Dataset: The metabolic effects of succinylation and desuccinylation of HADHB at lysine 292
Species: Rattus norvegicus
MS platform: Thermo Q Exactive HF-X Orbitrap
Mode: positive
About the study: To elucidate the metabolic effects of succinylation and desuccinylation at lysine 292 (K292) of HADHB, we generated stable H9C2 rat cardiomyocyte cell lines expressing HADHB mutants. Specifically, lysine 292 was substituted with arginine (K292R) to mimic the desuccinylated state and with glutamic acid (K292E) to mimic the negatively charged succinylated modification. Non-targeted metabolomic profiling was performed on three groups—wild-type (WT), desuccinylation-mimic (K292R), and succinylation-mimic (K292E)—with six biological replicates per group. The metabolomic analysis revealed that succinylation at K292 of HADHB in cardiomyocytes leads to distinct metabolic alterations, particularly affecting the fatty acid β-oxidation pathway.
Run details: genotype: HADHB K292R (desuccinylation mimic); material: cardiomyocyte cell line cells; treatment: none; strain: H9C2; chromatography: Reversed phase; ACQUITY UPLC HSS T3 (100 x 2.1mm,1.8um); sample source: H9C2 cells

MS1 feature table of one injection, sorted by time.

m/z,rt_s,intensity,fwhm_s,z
413.6450,197,1.2e6,3,-
481.4268,197,1.1e6,7,3
197.0790,197,9.7e5,11,-
514.7839,198,4.0e6,5,2
359.1961,198,3.9e6,7,2
495.6065,198,1.6e6,5,3
601.9693,198,1.5e6,4,-
487.0892,198,1.5e6,4,-
392.4707,198,1.4e6,5,-
484.3141,198,9.6e5,3,-
489.4600,198,9.2e5,5,-
743.7501,198,7.3e5,5,-
557.8176,199,3.9e6,9,2
577.3116,199,3.5e6,7,-
557.5680,199,3.5e6,8,2
312.8586,199,2.5e6,21,-
521.9597,199,1.3e6,6,3
486.9223,199,9.2e5,5,-
743.0864,199,8.3e5,5,-
414.2425,200,8.0e6,5,3
391.7185,200,7.1e6,5,2
391.9716,200,6.3e6,6,-
446.4541,200,6.1e6,8,-
719.4240,200,5.1e6,5,2
679.0513,200,5.0e6,6,3
446.6564,200,3.7e6,8,-
530.7697,200,3.7e6,5,2
338.6861,200,3.1e6,4,2
627.8336,200,2.5e6,6,2
210.1095,200,2.4e6,5,-
446.8570,200,2.0e6,6,-
527.2877,200,1.1e6,5,-
431.5561,200,8.9e5,5,-
508.7734,200,7.8e5,4,-
238.0275,200,7.7e5,29,-
494.8647,200,7.2e5,3,-
111.1170,200,8.8e6,6,1
351.8638,200,7.8e6,5,3
188.1279,200,6.0e6,6,-
170.1172,200,4.8e6,6,-
142.1225,200,2.7e6,8,-
496.2765,200,1.2e6,7,-
562.1423,200,1.2e6,5,-
585.6610,200,8.3e5,7,-
341.9499,201,3.6e6,8,-
580.8156,201,2.2e6,5,2
505.6100,201,2.2e6,4,3
495.2384,201,1.5e6,6,-
288.0692,201,1.3e6,10,-
710.5036,201,1.0e6,9,-
368.5469,201,9.4e5,5,-
429.7579,201,9.2e5,3,-
706.0830,201,8.9e5,6,-
733.4321,202,4.6e6,6,2
559.3222,202,2.4e6,6,-
581.0644,202,2.2e6,5,-
245.1866,202,1.8e6,6,-
492.2613,202,1.5e6,5,-
492.6644,202,1.4e6,5,-
674.3614,202,1.2e6,5,-
663.3331,202,1.0e6,3,-
433.2457,203,6.0e6,6,1
341.6988,203,5.5e6,6,2
123.1169,203,4.6e6,6,-
107.0857,203,3.1e6,8,-
169.1223,203,2.6e6,8,-
438.1369,203,2.6e6,12,-
151.1118,203,2.4e6,14,-
613.3224,203,2.2e6,5,3
492.4624,203,1.9e6,4,-
615.3262,203,1.8e6,7,-
615.5785,203,1.2e6,4,-
460.0170,203,1.2e6,4,-
552.6202,203,1.1e6,6,-
215.9801,203,1.0e6,8,-
586.3216,204,2.4e6,5,3
579.5492,204,2.3e6,5,2
579.8017,204,2.0e6,11,-
605.9218,204,1.2e6,5,-
606.3261,204,1.1e6,5,-
617.3271,204,1.1e6,6,-
563.9703,204,1.0e6,5,-
606.1215,204,9.6e5,4,-
802.1071,204,9.4e5,5,3
520.3320,204,7.4e6,6,1
585.2960,204,2.1e6,6,2
381.1008,204,1.5e6,12,-
525.2857,204,1.2e6,6,-
503.3067,204,1.1e6,4,-
384.8713,204,7.3e5,5,-
414.2107,205,2.3e6,8,3
671.8411,205,1.5e6,5,-
472.0297,205,1.4e6,5,2
258.1151,205,1.4e6,9,-
472.2778,205,1.3e6,8,-
486.2659,205,1.1e6,7,2
202.0897,205,1.0e6,3,-
586.8115,205,9.8e5,8,-
375.2292,205,9.7e5,23,-
354.7058,205,9.5e5,7,-
